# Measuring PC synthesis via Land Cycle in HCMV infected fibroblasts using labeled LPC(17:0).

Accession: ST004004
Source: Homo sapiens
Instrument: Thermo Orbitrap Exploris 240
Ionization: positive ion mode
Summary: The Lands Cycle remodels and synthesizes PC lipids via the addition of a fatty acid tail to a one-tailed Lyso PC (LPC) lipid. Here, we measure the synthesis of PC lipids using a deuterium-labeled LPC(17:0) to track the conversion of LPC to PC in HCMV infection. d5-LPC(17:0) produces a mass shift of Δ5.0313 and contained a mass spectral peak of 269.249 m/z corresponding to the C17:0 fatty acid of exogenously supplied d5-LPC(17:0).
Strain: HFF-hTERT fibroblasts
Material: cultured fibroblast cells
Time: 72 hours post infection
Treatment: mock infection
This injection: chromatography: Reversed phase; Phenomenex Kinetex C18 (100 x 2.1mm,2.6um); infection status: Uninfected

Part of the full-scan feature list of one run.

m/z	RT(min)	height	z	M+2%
453.2247	17.10	2.4e5	-	-
397.1412	17.10	1.3e5	-	-
508.1918	17.10	5.6e4	-	-
499.1832	17.12	6.9e4	-	-
400.1811	17.16	5.8e5	-	-
684.3218	17.16	9.7e4	-	-
449.1546	17.17	5.2e4	-	-
381.2975	17.18	9.5e4	1	-
551.3562	17.18	8.0e4	-	-
404.2068	17.20	3.1e5	-	-
835.2374	17.20	4.9e4	-	-
725.3654	17.21	1.6e5	-	-
757.3550	17.23	5.4e4	-	-
467.1651	17.24	1.0e5	-	-
359.2046	17.27	2.7e5	-	-
282.2791	17.27	6.7e4	-	-
431.2428	17.28	8.3e4	-	-
409.1621	17.29	1.6e5	-	-
457.1363	17.31	1.1e5	-	-
707.3546	17.31	6.2e4	-	-
643.3455	17.32	5.7e4	-	-
484.2752	17.34	8.4e4	-	-
945.8662	17.34	5.0e4	-	-
399.3661	17.35	8.6e4	-	-
526.2022	17.36	1.2e5	-	-
517.2195	17.36	7.4e4	-	-
741.6791	17.36	5.5e4	-	-
485.1587	17.38	6.4e4	-	-
968.8627	17.40	5.5e4	-	-
396.3472	17.43	5.4e4	-	-
382.1706	17.45	1.7e5	-	-
491.2311	17.45	5.8e4	-	-
690.4992	17.45	5.7e4	-	-
484.1553	17.50	2.0e5	-	-
904.8311	17.51	8.0e4	-	-
454.2281	17.51	7.0e4	-	-
804.5033	17.51	5.8e4	-	-
560.4792	17.53	1.0e5	-	-
490.2280	17.56	2.7e5	-	-
442.2280	17.57	4.0e5	-	-
966.8470	17.57	5.9e4	-	-
675.5076	17.58	5.0e4	-	-
562.4100	17.60	2.3e5	-	-
726.4357	17.60	5.3e4	-	-
417.1439	17.61	8.1e4	-	-
506.3110	17.61	6.2e4	-	-
499.4033	17.61	4.9e4	-	-
762.4566	17.62	7.7e4	-	-
443.2312	17.62	5.9e4	-	-
231.0062	17.62	5.5e4	-	-
414.2638	17.62	5.1e4	-	-
554.3474	17.64	7.7e4	1	-
466.1448	17.64	7.7e4	-	-
465.2675	17.64	5.4e4	-	-
502.3526	17.65	3.5e5	-	-
485.2724	17.65	2.0e5	-	-
470.3687	17.65	7.2e4	-	-
712.6444	17.66	1.6e5	-	-
660.3528	17.66	8.1e4	-	-
756.6975	17.66	6.2e4	-	-
572.4882	17.68	1.6e5	-	-
933.8657	17.68	9.5e4	-	-
665.3081	17.68	9.1e4	-	-
428.1759	17.68	8.8e4	-	-
728.6667	17.68	8.2e4	-	-
532.2749	17.68	7.5e4	-	-
490.3890	17.68	6.4e4	-	-
455.1676	17.68	4.9e4	-	-
528.4107	17.69	2.0e5	-	-
503.3559	17.69	1.4e5	-	-
548.3581	17.69	8.6e4	-	-
702.3995	17.69	7.6e4	1	-
617.4661	17.69	6.4e4	-	-
485.3876	17.69	5.0e4	-	-
520.3631	17.71	4.3e5	-	-
479.3923	17.71	1.9e5	-	-
470.2229	17.71	5.8e4	-	-
681.4830	17.71	5.0e4	-	-
569.3664	17.72	1.9e5	-	-
613.5146	17.72	6.3e4	-	-
658.4098	17.72	5.9e4	-	-
437.2726	17.75	2.4e5	-	-
488.3006	17.75	8.5e4	-	-
512.2642	17.75	6.2e4	-	-
399.3378	17.75	5.5e4	-	-
427.1726	17.76	3.2e5	-	-
506.3474	17.76	9.4e4	1	-
488.3369	17.76	8.5e4	-	-
683.3184	17.77	1.8e5	-	-
972.8943	17.77	7.1e4	-	-
478.3162	17.79	5.9e5	-	-
274.2740	17.79	1.7e5	-	-
490.3162	17.79	6.5e4	-	-
543.4295	17.79	6.2e4	-	-
786.4930	17.79	5.0e4	-	-
550.3526	17.80	2.0e5	-	-
574.2021	17.80	5.6e4	-	-
657.5854	17.82	1.6e5	-	-
377.1959	17.82	1.2e5	-	-
906.8464	17.82	5.4e4	-	-
666.3115	17.82	5.3e4	-	-
464.2642	17.84	1.5e5	-	-
532.3631	17.84	6.4e4	-	-
757.3549	17.84	5.6e4	-	-
418.2588	17.86	5.5e5	-	-
401.1845	17.86	7.5e4	-	-
295.1903	17.86	5.8e4	-	-
483.2716	17.87	4.3e5	-	-
479.3196	17.87	1.9e5	-	-
469.2195	17.87	1.8e5	-	-
630.4783	17.87	1.7e5	-	-
979.8505	17.87	5.3e4	-	-
484.2691	17.88	5.9e5	-	-
521.3665	17.88	1.7e5	1	-
601.5231	17.88	1.3e5	-	-
442.2951	17.90	1.0e5	-	-
526.3162	17.91	2.4e5	-	-
484.3843	17.91	1.5e5	-	-
988.9232	17.93	5.6e4	-	-
423.2206	17.93	5.1e4	-	-
380.3522	17.97	9.4e4	-	-
646.4733	17.97	7.6e4	-	-
811.7570	17.97	6.0e4	-	-
610.4099	17.98	1.5e5	-	-
904.8317	17.98	9.5e4	1	-
532.4479	17.98	5.5e4	-	-
536.3370	17.98	5.0e4	-	-
440.3581	17.99	1.2e5	-	-
460.3057	18.01	1.9e5	-	-
563.4142	18.01	9.6e4	-	-
568.3630	18.02	4.3e5	-	-
395.2258	18.03	3.3e5	1	-
422.2173	18.03	1.9e5	-	-
429.0886	18.05	6.4e4	-	-
258.2701	18.06	9.4e4	-	-
341.1746	18.08	5.1e4	-	-
629.5541	18.10	1.8e5	-	-
335.2791	18.13	7.3e4	-	-
419.2428	18.14	1.8e5	-	-
503.4136	18.14	6.6e4	-	-
396.3320	18.16	9.4e4	-	-
574.3161	18.16	6.9e4	-	-
341.3049	18.16	5.5e4	-	-
413.1930	18.16	5.2e4	-	-
251.1641	18.17	1.6e5	-	-
357.3183	18.19	8.0e4	-	-
498.3999	18.23	1.5e5	-	-
726.3687	18.28	8.0e4	-	-
668.5820	18.28	5.2e4	-	-
786.4931	18.32	5.5e4	-	-
526.4312	18.34	4.9e4	-	-
904.8317	18.35	6.5e4	-	-
426.3425	18.35	5.6e4	-	-
586.4524	18.36	1.8e5	-	-
366.3730	18.36	9.8e4	-	-
401.1845	18.36	6.5e4	-	-
448.2693	18.39	1.3e5	-	-
576.4173	18.43	5.9e4	-	-
685.6164	18.45	1.1e5	-	-
678.3630	18.45	7.7e4	-	-
713.6478	18.45	7.6e4	-	-
611.4133	18.50	6.3e4	-	-
542.4261	18.64	1.7e5	-	-
405.2101	18.69	9.2e4	-	-
587.4556	18.87	7.1e4	-	-
513.8425	18.88	4.9e4	-	-
904.8311	18.90	6.5e4	-	-
412.1885	18.90	6.3e4	-	-
918.8468	18.91	5.4e4	-	-
478.3890	18.93	5.3e5	-	-
573.4916	18.93	7.1e4	-	-
763.7277	18.93	5.2e4	-	-
420.2461	18.94	5.4e4	-	-
495.2716	18.94	5.0e4	-	-
410.1655	18.94	4.9e4	-	-
962.9086	19.01	5.5e4	-	-
363.1566	19.13	1.6e5	-	-
527.3196	19.17	8.0e4	-	-
593.4659	19.20	5.0e4	-	-
767.4120	19.23	6.1e4	-	-
972.8940	19.27	5.1e4	-	-
558.4210	19.42	1.0e5	-	-
258.2701	19.42	1.0e5	-	-
647.2975	19.42	5.3e4	-	-
631.4817	19.47	6.1e4	-	-
302.3052	19.50	7.7e4	-	-
461.3090	19.50	7.4e4	-	-
564.4313	19.53	2.2e5	-	-
535.3968	19.64	3.7e5	-	-
209.2012	19.65	7.3e4	-	-
904.8317	19.67	7.8e4	-	-
946.8785	19.69	5.1e4	-	-
600.5196	19.79	3.4e5	-	-
720.4101	19.82	7.5e4	-	-
529.4140	19.83	6.1e4	-	-
450.3577	19.87	2.8e5	-	-
906.2579	19.89	5.7e4	-	-
353.2661	19.90	7.0e4	-	-
482.4284	19.95	5.3e4	-	-
626.2330	20.02	5.0e4	-	-
209.1172	20.15	6.1e5	-	-
878.8160	20.17	5.2e4	-	-
212.2009	20.24	5.2e4	-	-
690.4992	20.26	4.9e4	-	-
904.8315	20.38	6.3e4	-	-
661.4924	20.41	6.5e4	-	-
214.2165	20.46	5.9e4	-	-
358.3679	20.49	1.0e5	-	-
506.4203	20.50	5.2e4	-	-
602.4473	20.54	1.0e5	-	-
507.3654	20.54	8.9e4	-	-
451.3610	20.54	8.5e4	-	-
521.4392	20.54	5.7e4	-	-
962.9080	20.54	5.6e4	-	-
394.1780	20.58	5.8e4	-	-
904.8316	20.68	6.8e4	-	-
464.3733	20.76	1.2e5	-	-
312.3260	20.85	7.2e4	-	-
878.8171	20.85	6.0e4	-	-
904.8317	20.91	7.3e4	-	-
372.3473	20.91	5.4e4	-	-
258.2701	20.98	8.5e4	-	-
285.1539	21.00	6.3e4	-	-
410.3476	21.01	8.6e4	-	-
299.0616	21.01	5.2e4	-	-
414.2695	21.08	2.9e5	-	-
906.7587	21.15	5.7e4	-	-
904.8288	21.15	5.3e4	-	-
611.4133	21.19	5.4e4	-	-
904.8309	21.24	6.0e4	-	-
626.2328	21.32	4.9e4	-	-
521.7724	21.35	5.1e4	-	-
306.2766	21.48	1.5e5	-	-
536.4001	21.48	1.3e5	-	-
870.7532	21.48	4.9e4	-	-
491.2311	21.49	5.0e4	-	-
516.3318	21.50	1.2e5	-	-
596.3580	21.50	4.9e4	-	-
613.1814	21.53	5.1e4	-	-
454.3738	21.54	1.1e5	-	-
904.8320	21.56	6.3e4	-	-
700.2517	21.61	5.5e4	1	-
499.4033	21.67	5.0e4	-	-
513.8425	21.68	1.2e5	-	-
228.2322	21.68	5.3e4	-	-
209.1172	21.72	6.2e5	-	-
648.5251	21.72	9.0e4	-	-
474.0711	21.74	1.6e5	-	-
616.4627	21.78	1.9e5	-	-
750.5577	21.78	1.7e5	1	13
660.4890	21.78	1.4e5	-	-
674.5044	21.78	1.3e5	-	-
704.5149	21.78	9.3e4	1	-
768.7067	21.78	5.9e4	-	-
765.6156	21.79	1.5e5	-	-
515.3868	21.79	1.0e5	-	-
435.3217	21.79	9.6e4	-	-
718.5305	21.79	8.4e4	1	-
585.4837	21.79	7.5e4	-	-
512.3370	21.79	5.5e4	-	-
962.9101	21.79	5.4e4	1	-
445.2698	21.80	6.5e4	-	-
564.3589	21.82	1.6e5	1	-
520.3330	21.82	1.4e5	-	-
748.5408	21.82	5.8e4	-	-
476.3066	21.82	5.6e4	-	-
876.5302	21.82	5.5e4	-	-
295.9565	21.83	1.5e5	-	-
310.0085	21.83	8.0e4	-	-
565.8549	21.83	7.9e4	-	-
446.2901	21.83	7.8e4	1	-
920.5562	21.83	6.7e4	-	-
565.3532	21.83	6.6e4	-	-
639.3974	21.83	4.9e4	2	-
786.2023	21.85	2.3e5	1	-
445.2333	21.85	1.9e5	1	-
791.1577	21.85	1.4e5	-	-
429.1181	21.85	1.2e5	-	-
760.5847	21.85	1.2e5	-	-
978.2443	21.85	1.2e5	-	-
587.3665	21.85	1.2e5	2	-
608.3853	21.85	1.1e5	1	-
774.6003	21.85	1.0e5	1	-
779.6313	21.85	1.0e5	1	-
684.0933	21.85	9.5e4	-	-
652.4112	21.85	9.1e4	-	-
457.1987	21.85	6.6e4	-	-
766.6192	21.85	5.8e4	-	-
607.4335	21.86	1.8e5	-	-
415.1517	21.86	1.1e5	-	-
505.1989	21.86	9.7e4	-	-
609.3795	21.86	6.5e4	2	-
696.4374	21.86	5.7e4	-	-
964.5830	21.86	5.3e4	-	-
580.4055	21.87	6.6e4	-	-
663.4959	21.87	6.5e4	-	-
535.3353	21.87	5.1e4	2	-
635.4647	21.89	9.1e4	-	-
425.1362	21.89	5.3e4	-	-
278.2453	21.90	2.2e5	-	-
692.8347	21.90	7.7e4	-	-
487.1883	21.90	5.4e4	-	-
579.4022	21.91	1.8e5	-	-
439.1882	21.91	9.0e4	1	-
488.8723	21.91	6.3e4	-	-
608.4369	21.91	6.2e4	-	-
608.8771	21.91	6.0e4	-	-
631.3927	21.91	5.4e4	2	-
551.3709	21.93	9.8e4	1	-
497.3818	21.93	8.8e4	1	-
760.8218	21.93	6.8e4	-	-
624.8474	21.93	5.7e4	-	-
787.8409	21.93	5.0e4	-	-
838.8375	21.94	1.2e5	1	-
447.9040	21.94	6.7e4	-	-
556.8599	21.94	5.8e4	-	-
226.9515	21.96	3.0e5	-	-
498.9014	21.96	2.1e5	1	-
566.8888	21.96	1.9e5	-	-
379.1307	21.96	1.8e5	-	-
770.8506	21.96	1.4e5	1	-
429.2403	21.96	1.3e5	-	-
906.8244	21.96	6.2e4	-	-
430.9139	21.97	3.6e5	1	-
702.8635	21.97	2.0e5	1	-
634.8761	21.97	1.4e5	-	-
362.9263	21.97	1.0e5	-	-
420.8850	21.97	6.2e4	-	-
472.9022	21.97	5.8e4	-	-
279.2487	21.97	5.6e4	-	-
446.8879	21.98	5.4e4	-	-
242.9253	22.00	5.5e4	-	-
209.1172	22.06	2.0e5	-	-
379.0140	22.22	6.7e4	-	-
209.1172	22.24	1.6e5	-	-
513.8429	22.38	3.0e5	-	-
209.1172	22.42	1.2e5	-	-
513.8429	22.52	1.1e5	-	-
513.8429	22.60	9.6e4	-	-
209.1171	23.24	7.3e4	-	-
209.1172	23.33	7.8e4	-	-
288.9219	23.35	1.4e5	-	-
350.8924	23.42	7.2e4	-	-
214.9176	23.56	7.6e4	-	-
282.9050	23.56	7.4e4	-	-
209.1171	24.35	7.3e4	-	-
209.1172	25.25	8.2e4	-	-
276.1957	26.46	4.9e4	-	-
209.1172	26.48	2.4e5	-	-
274.2739	26.48	1.5e5	-	-
484.2691	26.49	2.8e5	-	-
489.2246	26.49	2.2e5	-	-
221.1172	26.49	9.9e4	-	-
464.2642	26.49	7.9e4	-	-
299.0616	26.51	6.1e4	-	-
424.2174	26.52	7.5e4	-	-
295.1903	26.52	6.5e4	-	-
660.3527	26.53	6.6e4	-	-
309.2059	26.53	6.2e4	-	-
357.1470	26.53	5.8e4	-	-
602.4471	26.53	5.6e4	1	-
617.4660	26.53	5.0e4	-	-
485.2724	26.55	8.8e4	-	-
462.2658	26.55	4.8e4	-	-
358.2012	26.56	5.7e5	-	-
277.1797	26.56	8.6e4	-	-
704.5148	26.56	7.0e4	1	-
720.4098	26.56	6.7e4	1	-
418.2587	26.57	3.3e5	1	-
423.2142	26.57	2.4e5	-	-
804.4881	26.57	5.8e4	-	-
661.4921	26.57	5.6e4	-	-
646.4730	26.57	5.3e4	-	-
223.0636	26.57	5.1e4	-	-
302.3052	26.59	7.0e4	-	-
448.2693	26.59	6.7e4	-	-
725.3651	26.59	5.5e4	1	-
251.1641	26.60	8.6e4	-	-
466.2587	26.62	2.2e5	1	-
483.2716	26.62	1.8e5	1	-
572.4365	26.62	1.8e5	1	-
359.2045	26.62	1.3e5	-	-
562.4099	26.62	7.0e4	1	-
848.5142	26.62	7.0e4	-	-
371.1626	26.62	7.0e4	-	-
514.3948	26.62	6.2e4	-	-
258.2700	26.62	5.0e4	-	-
478.3162	26.63	3.8e5	1	-
528.4104	26.63	1.5e5	-	-
642.3420	26.63	1.3e5	-	-
660.4887	26.63	1.2e5	-	-
502.3526	26.63	1.0e5	-	-
550.3525	26.63	8.3e4	1	-
327.0779	26.63	6.6e4	-	-
760.4620	26.63	5.6e4	1	-
716.4361	26.63	5.0e4	1	-
526.3161	26.64	2.2e5	1	-
471.2141	26.64	1.3e5	1	-
616.4626	26.64	1.3e5	-	-
484.3842	26.64	1.1e5	1	-
